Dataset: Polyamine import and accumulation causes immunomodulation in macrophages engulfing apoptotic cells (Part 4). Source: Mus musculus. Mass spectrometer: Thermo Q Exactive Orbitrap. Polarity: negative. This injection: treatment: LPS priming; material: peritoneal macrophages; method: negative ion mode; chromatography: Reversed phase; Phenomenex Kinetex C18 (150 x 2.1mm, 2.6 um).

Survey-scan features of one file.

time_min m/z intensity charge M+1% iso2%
1.81 202.987 6.9e5 1 7 -
1.81 240.077 5.3e5 1 17 -
1.81 72.008 5.0e5 - - -
1.81 217.002 4.3e5 - - -
1.81 275.054 3.7e5 - - -
1.81 123.055 3.4e5 - - -
1.81 161.099 2.3e5 - - -
1.81 221.066 2.0e5 - - -
1.82 188.971 8.9e5 1 5 -
1.83 174.955 1.1e6 1 3 1
1.83 97.039 6.3e5 - - -
1.83 125.034 1.5e5 - - -
1.83 124.050 5.7e5 - - -
1.84 182.988 2.3e5 - - -
1.86 297.153 1.4e6 1 17 4
1.86 265.148 8.1e5 1 12 4
1.86 144.044 2.7e5 - - -
1.87 106.040 3.6e6 - - -
1.87 129.091 4.5e5 1 8 -
1.88 153.054 7.0e5 1 7 -
1.88 125.023 6.9e5 1 5 -
1.88 169.049 6.6e5 1 7 -
1.88 109.028 5.3e5 - - -
1.88 124.015 2.6e5 1 5 -
1.88 233.066 1.9e5 - - -
1.88 108.020 1.9e5 - - -
1.88 123.901 1.6e5 - - -
1.88 311.168 5.0e6 1 18 4
1.88 221.121 3.9e6 - - -
1.88 83.024 2.3e6 - - -
1.88 207.105 1.6e6 1 7 -
1.90 325.184 4.8e6 1 20 4
1.90 222.124 3.3e5 - - -
1.90 119.033 1.7e5 - - -
1.92 106.040 3.2e6 - - -
1.93 339.199 2.5e6 1 21 4
1.94 83.024 1.8e6 - - -
1.95 116.927 2.7e6 - - -
1.95 106.040 3.5e6 - - -
1.95 293.176 1.1e6 1 18 -
1.95 351.202 3.5e5 1 18 -
1.95 117.927 3.1e5 1 8 -
1.95 788.544 1.9e5 1 50 -
1.97 143.106 4.5e5 - - -
2.00 143.106 1.4e7 1 8 -
2.01 293.176 4.1e5 1 18 -
2.01 239.059 3.6e5 - - -
2.02 106.040 2.9e6 - - -
2.08 157.122 5.4e5 1 9 -
2.18 106.039 5.8e6 - - -
2.18 83.023 1.4e6 - - -
2.21 106.039 7.9e6 - - -
2.21 107.035 1.3e6 - - -
2.21 120.055 3.7e5 - - -
2.21 124.014 3.3e5 1 4 -
2.23 120.019 7.9e5 - - -
2.23 134.035 4.6e5 - - -
2.23 108.019 4.3e5 - - -
2.23 148.062 2.7e5 - - -
2.24 73.015 2.8e5 - - -
2.26 120.019 7.9e5 - - -
2.26 108.019 4.2e5 - - -
2.29 83.023 2.2e6 - - -
2.31 106.039 1.2e7 - - -
2.31 145.051 7.5e5 - - -
2.31 108.019 4.4e5 - - -
2.35 107.043 7.1e5 - - -
2.38 120.019 6.3e5 - - -
2.38 83.023 2.5e6 - - -
2.40 106.039 1.3e7 - - -
2.41 389.309 8.8e5 1 24 3
2.41 376.296 1.9e5 - - -
2.42 107.035 3.0e6 - - -
2.42 145.051 9.9e5 - - -
2.42 134.035 4.6e5 - - -
2.43 106.039 1.6e7 1 6 -
2.43 116.927 7.1e6 - - -
2.43 83.023 3.1e6 - - -
2.43 118.040 5.0e5 - - -
2.46 116.927 7.2e6 1 0 -
2.46 145.051 9.4e5 - - -
2.50 106.039 1.5e7 - - -
2.50 134.035 4.2e5 - - -
2.54 375.293 8.5e5 - - -
2.54 106.039 1.4e7 - - -
2.54 83.023 3.3e6 - - -
2.56 227.201 1.6e5 1 13 -
2.58 106.039 1.4e7 - - -
2.58 107.035 2.7e6 - - -
2.58 92.024 7.4e5 - - -
2.62 106.039 1.4e7 - - -
2.62 83.024 3.3e6 - - -
2.63 116.927 8.0e6 - - -
2.65 279.232 2.3e5 1 18 -
2.69 106.039 1.4e7 - - -
2.71 83.023 3.4e6 - - -
2.71 107.043 9.1e5 - - -
2.71 109.039 7.7e5 - - -
2.71 134.035 4.1e5 - - -
2.75 107.035 3.1e6 - - -
